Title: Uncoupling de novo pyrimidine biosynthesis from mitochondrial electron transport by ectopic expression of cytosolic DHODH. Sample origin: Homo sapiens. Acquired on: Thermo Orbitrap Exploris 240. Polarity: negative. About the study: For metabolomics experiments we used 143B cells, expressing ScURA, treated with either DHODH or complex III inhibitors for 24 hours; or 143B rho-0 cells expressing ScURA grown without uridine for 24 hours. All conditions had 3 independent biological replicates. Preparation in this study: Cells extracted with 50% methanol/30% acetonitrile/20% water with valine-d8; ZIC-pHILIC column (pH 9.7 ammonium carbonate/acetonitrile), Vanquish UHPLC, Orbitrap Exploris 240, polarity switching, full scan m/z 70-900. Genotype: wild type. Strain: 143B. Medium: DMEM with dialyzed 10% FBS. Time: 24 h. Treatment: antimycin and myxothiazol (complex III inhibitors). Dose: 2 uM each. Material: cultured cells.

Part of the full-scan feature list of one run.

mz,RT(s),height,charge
188.939,22,2.2e5,-
185.155,23,1.7e5,-
103.999,27,1.1e5,-
60.996,28,8.0e5,-
83.025,30,1.7e5,-
80.012,32,1.5e5,-
143.071,33,2.1e5,-
167.058,33,2.0e5,-
226.864,33,4.9e5,-
199.000,34,1.7e5,-
178.903,35,2.6e5,-
269.249,35,1.7e5,-
281.161,35,1.2e5,-
86.025,36,1.9e5,-
325.184,36,1.8e5,-
311.169,41,1.3e5,-
226.863,42,5.2e5,-
290.029,42,2.6e5,-
377.982,42,1.3e5,-
122.968,43,2.5e5,-
115.076,43,1.9e5,-
167.058,44,1.9e5,-
115.004,44,1.7e5,-
165.041,45,2.0e5,-
162.960,46,2.4e5,-
60.986,51,7.2e5,-
237.134,51,1.4e5,-
226.862,52,5.2e5,-
61.000,52,4.5e5,-
60.982,52,2.8e5,-
129.056,52,2.5e5,-
166.994,52,1.7e5,-
325.184,53,1.6e5,-
60.986,55,6.5e5,-
84.009,55,2.3e5,-
100.986,56,2.7e5,-
143.108,56,1.7e5,-
226.864,59,4.1e5,-
257.240,59,2.1e5,-
60.969,59,1.7e5,-
102.064,61,1.9e5,-
154.087,61,1.4e5,-
235.121,62,2.4e5,-
61.000,64,4.4e5,-
60.009,65,2.0e5,-
885.549,66,7.7e5,1
273.127,66,7.6e5,-
414.643,66,3.3e5,-
521.240,66,3.0e5,-
836.543,66,2.5e5,-
760.513,66,2.4e5,-
764.524,67,5.0e5,1
485.068,67,3.8e5,-
747.517,67,2.4e5,-
707.523,67,2.8e5,-
842.555,67,2.5e5,-
810.528,67,2.4e5,-
806.591,67,2.4e5,-
868.570,67,2.3e5,-
237.124,68,1.9e6,-
533.250,68,1.5e6,1
505.219,68,1.3e6,-
792.539,68,6.9e5,1
766.541,68,6.8e5,1
748.528,68,6.2e5,1
722.513,68,5.9e5,1
788.544,68,4.8e5,1
819.558,68,3.2e5,-
786.529,68,2.6e5,-
834.528,68,2.2e5,-
887.556,68,2.2e5,-
844.570,68,2.0e5,-
740.522,68,1.4e5,-
820.571,69,2.2e6,-
846.587,69,1.2e6,-
520.238,69,9.8e5,-
746.513,69,2.1e5,-
273.629,69,1.9e5,-
441.202,69,1.6e5,-
565.276,70,8.7e5,1
750.544,70,5.2e5,1
700.528,70,1.8e5,-
869.574,70,1.7e5,-
804.576,70,1.5e5,-
742.539,71,5.2e5,1
818.555,71,4.1e5,-
506.222,71,3.9e5,-
870.585,71,2.1e5,1
509.288,71,1.8e5,-
847.590,72,5.4e5,1
551.261,72,3.8e5,-
763.560,72,3.3e5,-
764.563,72,2.8e5,-
309.175,72,2.4e5,-
373.044,72,2.2e5,-
744.555,72,2.1e5,-
89.043,72,2.1e5,-
716.523,72,1.5e5,-
102.064,72,1.3e5,-
265.148,73,1.3e6,-
311.169,73,1.0e6,-
821.574,73,8.9e5,1
61.000,73,6.0e5,-
60.986,73,4.4e5,-
454.162,73,2.9e5,-
313.078,73,2.0e5,-
549.272,73,1.7e5,-
849.604,73,1.7e5,-
397.226,73,1.5e5,-
776.560,73,1.3e5,-
269.212,74,3.8e5,-
294.982,74,3.2e5,-
303.233,74,2.4e5,-
555.273,74,2.4e5,-
248.582,74,1.8e5,-
279.233,74,1.8e5,-
281.249,75,1.2e6,-
297.153,75,7.3e5,-
218.986,75,3.4e5,-
523.229,75,2.9e5,-
353.200,75,2.5e5,-
262.976,75,1.9e5,-
227.202,76,1.4e6,1
325.184,76,6.0e5,1
537.245,76,4.4e5,-
241.217,76,3.8e5,-
393.228,76,3.8e5,-
213.186,76,2.7e5,-
794.554,76,2.4e5,-
458.239,76,2.3e5,-
312.172,76,2.2e5,-
394.231,76,1.7e5,-
388.154,76,1.5e5,-
247.170,76,1.4e5,-
528.273,77,6.1e5,-
251.096,77,4.4e5,-
209.085,77,3.9e5,-
297.244,77,3.2e5,-
291.160,77,2.4e5,-
339.199,77,2.2e5,-
522.283,77,1.8e5,-
199.170,78,1.4e6,1
157.123,78,1.4e6,-
239.129,78,9.1e5,1
309.170,78,7.7e5,1
253.217,78,5.1e5,-
269.139,78,4.4e5,-
195.139,78,3.0e5,-
221.155,78,2.7e5,-
365.117,78,2.5e5,-
307.155,78,2.3e5,-
491.203,78,2.0e5,-
395.243,79,9.7e5,1
278.184,79,7.1e5,-
248.080,79,5.0e5,-
185.155,79,4.2e5,-
244.138,79,3.6e5,-
168.989,79,3.0e5,-
271.228,79,2.7e5,-
327.181,79,1.9e5,-
297.047,79,1.7e5,-
233.155,80,9.9e5,-
500.278,80,6.6e5,-
279.160,80,3.8e5,-
253.145,80,3.4e5,-
282.252,80,2.8e5,-
411.238,80,2.6e5,-
556.325,80,2.3e5,-
277.144,80,2.3e5,-
100.986,80,1.8e5,-
212.979,80,1.7e5,-
398.265,80,1.6e5,-
171.139,81,1.4e6,-
205.160,81,6.4e5,-
367.064,81,3.8e5,-
311.186,81,2.4e5,-
265.181,81,2.0e5,-
131.071,81,1.8e5,-
223.028,81,4.1e5,-
582.341,81,2.1e5,-
502.183,81,1.6e5,-
524.278,81,1.3e5,-
273.171,81,1.2e5,-
239.060,82,9.7e5,-
396.086,82,6.7e5,-
199.134,82,2.4e5,-
213.150,82,2.3e5,-
193.047,82,2.0e5,-
209.155,82,1.9e5,-
235.121,82,1.4e5,-
544.179,83,3.9e5,-
269.249,83,2.9e5,-
265.108,83,2.8e5,-
83.273,83,1.8e5,-
240.059,83,1.7e5,-
169.123,83,1.2e5,-
143.108,84,8.0e5,-
417.073,84,7.1e5,-
74.007,84,6.8e5,-
339.181,84,6.2e5,-
